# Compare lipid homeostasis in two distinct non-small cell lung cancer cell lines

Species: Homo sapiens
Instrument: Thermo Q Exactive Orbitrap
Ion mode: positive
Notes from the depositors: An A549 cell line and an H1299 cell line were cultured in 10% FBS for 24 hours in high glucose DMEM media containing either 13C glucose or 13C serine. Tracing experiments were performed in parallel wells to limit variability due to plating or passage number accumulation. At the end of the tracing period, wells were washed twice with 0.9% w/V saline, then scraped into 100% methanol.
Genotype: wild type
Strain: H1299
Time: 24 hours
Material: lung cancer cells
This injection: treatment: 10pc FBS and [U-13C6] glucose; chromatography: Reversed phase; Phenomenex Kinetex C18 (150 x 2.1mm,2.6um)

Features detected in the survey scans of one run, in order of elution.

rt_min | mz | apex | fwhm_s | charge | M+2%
13.13 | 1575.1706 | 5.1e5 | 10 | 1 | -
13.13 | 514.2856 | 4.7e5 | 15 | - | -
13.13 | 1564.1326 | 4.7e5 | 9 | - | -
13.13 | 740.6026 | 4.5e5 | 4 | - | -
13.13 | 704.5904 | 4.1e5 | 3 | - | -
13.13 | 741.6057 | 4.0e5 | 5 | - | -
13.13 | 829.6182 | 3.4e5 | 11 | - | -
13.13 | 1590.2200 | 3.4e5 | 6 | - | -
13.13 | 1286.9091 | 3.1e5 | 2 | - | -
13.14 | 777.5652 | 1.6e6 | 5 | - | -
13.14 | 779.5724 | 1.4e6 | 4 | 1 | 58
13.14 | 737.6103 | 1.1e6 | 7 | 1 | 46
13.14 | 738.5057 | 8.4e5 | 8 | - | -
13.14 | 1558.1933 | 8.4e5 | 7 | - | -
13.14 | 772.5495 | 7.7e5 | 4 | - | -
13.14 | 828.5746 | 5.8e5 | 11 | - | -
13.14 | 1563.2101 | 5.3e5 | 6 | 1 | 100
13.14 | 622.5756 | 4.3e5 | 8 | - | -
13.14 | 815.5637 | 3.9e5 | 12 | - | -
13.14 | 978.7550 | 3.5e5 | 4 | 1 | -
13.15 | 696.5629 | 1.8e6 | 5 | 1 | -
13.15 | 776.5618 | 1.5e6 | 6 | - | -
13.15 | 1543.1432 | 1.3e6 | 6 | 1 | 63
13.15 | 1565.1363 | 8.1e5 | 5 | 1 | 64
13.15 | 1560.1990 | 6.8e5 | 6 | 1 | 63
13.16 | 804.5513 | 3.1e6 | 6 | 1 | -
13.16 | 781.5551 | 1.9e6 | 13 | - | -
13.16 | 702.5830 | 1.8e6 | 4 | - | -
13.16 | 694.5558 | 1.0e6 | 4 | 1 | -
13.16 | 773.5525 | 9.2e5 | 4 | - | -
13.16 | 734.5118 | 8.0e5 | 5 | 1 | -
13.16 | 1585.2044 | 3.4e5 | 8 | - | -
13.17 | 725.5223 | 3.1e6 | 5 | 1 | -
13.17 | 1540.1328 | 1.3e6 | 5 | 1 | 47
13.17 | 744.4941 | 5.4e5 | 8 | - | -
13.17 | 730.5403 | 3.1e5 | 5 | - | -
13.18 | 1559.1966 | 6.9e5 | 6 | - | -
13.18 | 678.5863 | 5.3e5 | 8 | - | -
13.19 | 731.5437 | 6.9e5 | 6 | - | -
13.19 | 739.5088 | 4.3e5 | 10 | - | -
13.19 | 1602.1878 | 3.5e5 | 7 | - | -
13.19 | 1498.0862 | 3.2e5 | 5 | 1 | -
13.20 | 748.5501 | 3.1e6 | 5 | - | -
13.20 | 749.5540 | 2.5e6 | 5 | - | -
13.20 | 746.5440 | 2.1e6 | 5 | 1 | -
13.20 | 599.5034 | 8.7e5 | 3 | - | -
13.20 | 757.5810 | 8.6e5 | 6 | - | -
13.20 | 869.6004 | 7.5e5 | 10 | - | -
13.20 | 885.6110 | 6.6e5 | 13 | - | -
13.20 | 727.5287 | 5.5e5 | 5 | - | -
13.20 | 871.6067 | 4.4e5 | 12 | - | -
13.20 | 1590.1464 | 3.9e5 | 7 | 1 | -
13.20 | 1501.0958 | 3.6e5 | 4 | 1 | -
13.20 | 677.5826 | 1.2e6 | 6 | - | -
13.21 | 1072.3083 | 1.8e6 | 5 | 1 | 92
13.21 | 762.5056 | 1.6e6 | 6 | 1 | -
13.21 | 777.6120 | 1.1e6 | 5 | - | -
13.21 | 1603.1913 | 5.1e5 | 5 | - | -
13.21 | 859.5843 | 3.7e5 | 5 | - | -
13.21 | 887.6178 | 3.4e5 | 13 | - | -
13.22 | 840.6118 | 2.8e6 | 6 | - | -
13.22 | 841.6159 | 2.8e6 | 6 | - | -
13.22 | 766.5756 | 2.7e6 | 6 | 1 | -
13.22 | 710.5124 | 1.5e6 | 5 | 1 | 11
13.22 | 756.5774 | 1.0e6 | 6 | - | -
13.22 | 870.6038 | 4.7e5 | 17 | - | -
13.23 | 702.5935 | 2.8e6 | 5 | - | -
13.23 | 769.5861 | 2.4e6 | 4 | 1 | -
13.23 | 866.5907 | 2.2e6 | 9 | 1 | -
13.23 | 854.5677 | 1.6e6 | 6 | 1 | 22
13.23 | 699.5839 | 1.3e6 | 5 | - | -
13.23 | 779.6186 | 1.2e6 | 5 | 1 | 96
13.23 | 1594.1654 | 5.7e5 | 10 | - | -
13.23 | 776.6092 | 5.3e5 | 5 | - | -
13.23 | 783.6322 | 5.3e5 | 3 | - | -
13.24 | 704.5997 | 2.8e6 | 4 | - | -
13.24 | 701.5902 | 2.8e6 | 5 | - | -
13.24 | 695.5696 | 2.2e6 | 6 | 1 | -
13.24 | 709.6165 | 2.1e6 | 5 | 1 | 90
13.24 | 713.6298 | 2.0e6 | 5 | 1 | 81
13.24 | 851.6493 | 1.7e6 | 6 | 1 | 21
13.24 | 698.5811 | 1.7e6 | 4 | - | -
13.24 | 712.6261 | 1.4e6 | 5 | - | -
13.24 | 857.5764 | 1.3e6 | 6 | 1 | -
13.24 | 717.6432 | 1.3e6 | 5 | 1 | 64
13.24 | 790.5750 | 1.1e6 | 3 | - | -
13.24 | 778.6153 | 7.0e5 | 5 | - | -
13.24 | 816.5381 | 3.9e5 | 11 | - | -
13.24 | 1643.1737 | 3.8e5 | 4 | - | -
13.25 | 700.5869 | 2.3e6 | 5 | - | -
13.25 | 798.5655 | 7.2e5 | 6 | - | -
13.25 | 807.5962 | 6.7e5 | 3 | - | -
13.25 | 886.6145 | 3.5e5 | 10 | - | -
13.26 | 812.5207 | 8.2e5 | 5 | 1 | 21
13.26 | 770.5707 | 8.2e5 | 4 | - | -
13.26 | 883.6040 | 6.1e5 | 5 | - | -
13.26 | 824.5997 | 5.9e5 | 18 | 1 | -
13.27 | 801.5759 | 1.2e6 | 4 | - | -
13.27 | 799.5690 | 7.4e5 | 5 | - | -
13.27 | 815.5305 | 4.1e5 | 6 | 1 | -
13.27 | 720.6535 | 3.9e5 | 5 | - | -
13.27 | 1507.1429 | 3.4e5 | 5 | - | -
13.27 | 830.5669 | 2.7e6 | 8 | 1 | -
13.27 | 803.5824 | 1.5e6 | 5 | 1 | 85
13.27 | 802.5787 | 1.3e6 | 5 | - | -
13.27 | 522.5972 | 1.0e6 | 8 | 1 | -
13.27 | 894.6131 | 4.8e5 | 7 | - | -
13.27 | 1570.1641 | 4.7e5 | 7 | - | -
13.27 | 828.6331 | 4.0e5 | 13 | - | -
13.27 | 768.6424 | 4.0e5 | 4 | - | -
13.27 | 930.8490 | 3.4e5 | 17 | - | -
13.27 | 1644.1786 | 3.3e5 | 4 | 1 | -
13.27 | 769.6464 | 3.2e5 | 4 | - | -
13.27 | 1630.2115 | 3.2e5 | 7 | 1 | -
13.27 | 1635.2263 | 3.0e5 | 4 | - | -
13.27 | 649.5189 | 3.0e5 | 6 | - | -
13.28 | 800.5726 | 1.1e6 | 5 | - | -
13.28 | 882.6012 | 8.5e5 | 9 | - | -
13.28 | 740.5596 | 3.7e5 | 3 | - | -
13.28 | 1601.1885 | 3.3e5 | 13 | - | -
13.29 | 1557.1542 | 7.6e5 | 4 | 1 | 103
13.29 | 1554.1391 | 6.0e5 | 6 | 1 | 59
13.29 | 1533.1571 | 5.5e5 | 5 | 1 | -
13.29 | 1581.2007 | 4.2e5 | 6 | 1 | 77
13.29 | 657.5819 | 3.3e5 | 10 | - | -
13.30 | 1619.1732 | 1.0e6 | 5 | 1 | 67
13.30 | 1577.1258 | 7.8e5 | 4 | - | -
13.30 | 730.6059 | 6.3e5 | 4 | - | -
13.30 | 1616.1645 | 5.8e5 | 4 | 1 | 68
13.30 | 1604.1983 | 5.2e5 | 9 | 1 | -
13.30 | 1629.2085 | 4.4e5 | 6 | - | -
13.30 | 1543.1934 | 3.9e5 | 5 | 1 | -
13.30 | 1633.2221 | 3.9e5 | 4 | 1 | -
13.30 | 1578.1919 | 3.2e5 | 6 | - | -
13.30 | 1626.1964 | 3.0e5 | 3 | 1 | -
13.31 | 726.5918 | 1.8e6 | 5 | 1 | 79
13.31 | 724.5851 | 1.6e6 | 5 | 1 | -
13.31 | 1595.1741 | 1.2e6 | 6 | 1 | 79
13.31 | 722.5781 | 9.2e5 | 4 | - | -
13.31 | 1592.1636 | 7.1e5 | 5 | 1 | -
13.31 | 1539.1872 | 4.6e5 | 4 | 1 | 80
13.31 | 714.5560 | 3.9e5 | 3 | - | -
13.31 | 1530.1507 | 3.9e5 | 6 | 1 | 79
13.31 | 846.5408 | 3.2e5 | 5 | - | -
13.31 | 698.5120 | 3.0e5 | 5 | - | -
13.32 | 718.5648 | 1.5e6 | 3 | 1 | 45
13.32 | 1574.1175 | 4.2e5 | 5 | 1 | 81
13.32 | 1547.2073 | 3.5e5 | 4 | - | -
13.33 | 705.5261 | 1.6e6 | 9 | 1 | 40
13.33 | 795.6003 | 1.4e6 | 5 | - | -
13.33 | 859.6054 | 1.2e6 | 8 | - | -
13.33 | 804.5743 | 1.1e6 | 11 | 1 | -
13.33 | 804.6519 | 1.0e6 | 13 | - | -
13.33 | 1571.1696 | 7.9e5 | 6 | 1 | -
13.33 | 1568.1608 | 5.8e5 | 6 | 1 | -
13.33 | 892.6061 | 4.4e5 | 15 | - | -
13.33 | 1550.1159 | 4.3e5 | 5 | 1 | 86
13.33 | 715.5598 | 3.0e5 | 5 | - | -
13.34 | 783.5962 | 1.6e6 | 6 | - | -
13.34 | 756.5860 | 5.8e5 | 11 | - | -
13.34 | 723.5819 | 5.7e5 | 5 | - | -
13.34 | 1532.0702 | 5.3e5 | 4 | 1 | 59
13.34 | 1535.0810 | 5.2e5 | 4 | 1 | -
13.34 | 568.5346 | 5.0e5 | 5 | - | -
13.34 | 1578.1302 | 4.9e5 | 4 | - | -
13.34 | 757.5887 | 4.8e5 | 8 | - | -
13.34 | 719.6059 | 4.3e5 | 5 | - | -
13.34 | 550.2173 | 3.2e5 | 9 | - | -
13.34 | 804.4946 | 3.1e5 | 4 | - | -
13.34 | 625.5191 | 1.4e6 | 6 | 1 | 23
13.34 | 544.4572 | 1.4e6 | 6 | 1 | -
13.34 | 861.6116 | 9.0e5 | 15 | - | -
13.34 | 1553.1264 | 6.3e5 | 5 | - | -
13.34 | 628.5290 | 4.1e5 | 6 | - | -
13.34 | 687.5551 | 3.2e5 | 4 | - | -
13.34 | 1575.1833 | 3.2e5 | 8 | - | -
13.34 | 822.5409 | 3.1e5 | 9 | - | -
13.35 | 674.5119 | 2.6e6 | 6 | 1 | 12
13.35 | 858.6013 | 2.2e6 | 15 | - | -
13.35 | 747.5556 | 1.2e6 | 4 | 1 | -
13.35 | 708.5485 | 7.7e5 | 5 | - | -
13.35 | 805.6551 | 7.3e5 | 12 | - | -
13.35 | 660.6143 | 5.2e5 | 17 | 1 | -
13.35 | 816.5538 | 4.9e5 | 9 | 1 | -
13.35 | 739.5398 | 3.7e5 | 8 | - | -
13.35 | 601.5191 | 3.2e5 | 10 | - | -
13.35 | 864.6222 | 3.1e5 | 7 | - | -
13.36 | 792.5899 | 1.8e6 | 6 | 1 | -
13.36 | 715.5931 | 5.3e5 | 5 | - | -
13.36 | 686.5531 | 3.4e5 | 5 | - | -
13.36 | 832.6456 | 3.0e5 | 4 | - | -
13.37 | 736.5282 | 1.2e6 | 7 | 1 | -
13.37 | 956.8646 | 8.7e5 | 15 | - | -
13.37 | 755.5812 | 6.2e5 | 11 | - | -
13.37 | 750.5652 | 4.8e5 | 8 | - | -
13.37 | 677.5220 | 3.7e5 | 5 | - | -
13.38 | 746.5532 | 1.7e6 | 6 | - | -
13.38 | 797.5897 | 1.6e6 | 5 | - | -
13.38 | 517.4468 | 5.7e5 | 10 | - | -
13.39 | 799.5960 | 2.4e6 | 6 | - | -
